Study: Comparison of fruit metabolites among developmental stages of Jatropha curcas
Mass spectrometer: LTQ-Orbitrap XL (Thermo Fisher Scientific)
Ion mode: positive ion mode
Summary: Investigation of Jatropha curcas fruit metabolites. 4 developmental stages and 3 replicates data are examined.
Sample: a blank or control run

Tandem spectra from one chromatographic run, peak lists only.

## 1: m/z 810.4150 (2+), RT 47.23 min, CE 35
#M/Z  relative abundance
665.7986  74
666.5034  81
679.7698  293
680.3734  192
681.0459  105
722.5980  118
736.5759  999
737.4185  173
738.0688  49
787.7847  64
788.5329  86
793.2772  59
794.0853  36
801.8122  167
994.4417  55
1065.4100  69
1066.5312  37
1164.4867  161
1165.4678  108
1166.4697  36
1221.5710  78
1222.5702  51

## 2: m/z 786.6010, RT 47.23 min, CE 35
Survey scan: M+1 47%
#M/Z  relative abundance
502.4865  999
506.5254  409
519.1994  573
524.2855  815
531.5180  183
533.4255  245
553.4733  188
554.9616  311
561.5058  232
584.9691  173
645.7700  214
667.3549  173
727.3310  588
728.0351  195
729.7286  180
748.4750  186
766.0617  225
767.3335  623
768.3199  448
769.0189  323
769.8712  278
771.1357  274

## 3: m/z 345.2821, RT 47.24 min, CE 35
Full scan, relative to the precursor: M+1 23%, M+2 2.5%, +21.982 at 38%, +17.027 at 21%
#M/Z  relative abundance
213.0810  48
230.8651  35
249.2822  47
309.1657  736
327.0247  999

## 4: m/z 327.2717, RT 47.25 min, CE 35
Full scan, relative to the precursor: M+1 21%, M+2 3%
#M/Z  relative abundance
97.0456  23
111.0137  26
129.0815  54
143.0680  55
155.1346  35
157.1261  23
169.0306  21
183.0441  26
199.2015  21
213.0484  66
227.0136  57
249.1535  75
281.2704  25
291.1815  43
309.2291  999
310.2430  158

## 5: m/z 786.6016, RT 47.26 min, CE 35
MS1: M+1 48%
#M/Z  relative abundance
267.0999  560
447.4626  257
502.4059  898
503.3104  459
506.4117  601
524.2903  813
531.1964  291
548.6653  267
561.2719  476
603.6024  349
654.3541  262
673.6407  253
674.6622  289
727.2194  253
731.2308  382
749.1149  420
750.6708  341
766.4157  601
767.4364  999
768.4313  270
769.4464  326
771.6063  800

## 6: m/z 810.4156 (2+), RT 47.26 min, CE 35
#M/Z  relative abundance
308.2988  32
666.0351  135
667.0269  33
680.0777  471
681.0569  103
722.6617  142
727.6731  38
736.5850  999
737.5663  164
787.8365  74
788.5389  106
793.1261  63
794.0274  39
801.7343  131
994.3533  37
1065.3938  68
1066.5005  43
1164.5143  180
1165.5261  119
1166.5206  40
1221.5352  85
1222.5520  43

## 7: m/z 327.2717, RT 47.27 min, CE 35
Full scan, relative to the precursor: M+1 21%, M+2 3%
#M/Z  relative abundance
128.9877  49
130.0399  28
143.0556  28
144.1106  22
184.0959  23
213.2454  29
214.2314  46
228.2110  38
282.1931  44
292.3004  50
310.2287  999

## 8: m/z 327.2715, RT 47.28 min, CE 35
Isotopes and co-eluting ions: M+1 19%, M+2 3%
#M/Z  relative abundance
128.9903  52
143.1280  50
155.1262  32
156.9743  27
169.1443  27
199.2021  23
213.0943  80
227.1374  69
249.1928  87
281.1867  34
291.2553  38
309.2537  999
310.2226  240

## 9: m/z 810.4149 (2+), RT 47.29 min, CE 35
#M/Z  relative abundance
308.1788  31
666.0308  130
679.8780  285
680.5154  260
681.4493  41
722.3818  107
723.1882  70
728.5329  33
736.5187  999
737.5029  230
787.7587  111
788.5784  104
793.1265  57
793.9450  55
801.6793  108
994.4790  44
1065.4604  81
1164.4375  191
1165.4097  109
1166.4454  38
1221.4811  64
1222.5208  52

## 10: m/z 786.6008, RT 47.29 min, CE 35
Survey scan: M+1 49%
#M/Z  relative abundance
267.0157  183
327.1752  151
502.5047  999
506.4639  246
507.5346  165
519.3090  344
524.4720  726
536.1898  286
547.9668  353
553.6044  270
555.4174  182
582.5854  151
617.4955  195
665.3847  240
672.4672  330
697.5928  165
733.1802  158
750.4055  230
766.7386  619
767.4808  366
768.4767  160
771.1754  963

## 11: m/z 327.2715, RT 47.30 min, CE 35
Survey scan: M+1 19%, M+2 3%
#M/Z  relative abundance
129.1221  37
130.0138  26
213.2108  26
214.2075  48
228.1907  39
250.3096  41
282.1514  34
292.2289  36
310.1292  999

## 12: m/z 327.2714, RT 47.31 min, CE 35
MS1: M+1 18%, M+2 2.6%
#M/Z  relative abundance
110.9963  28
129.0732  57
141.0652  27
143.0432  42
155.1438  39
157.0450  26
171.0582  21
213.0787  74
227.1625  67
249.2505  105
281.2690  29
291.1955  46
309.2114  999
310.1766  185
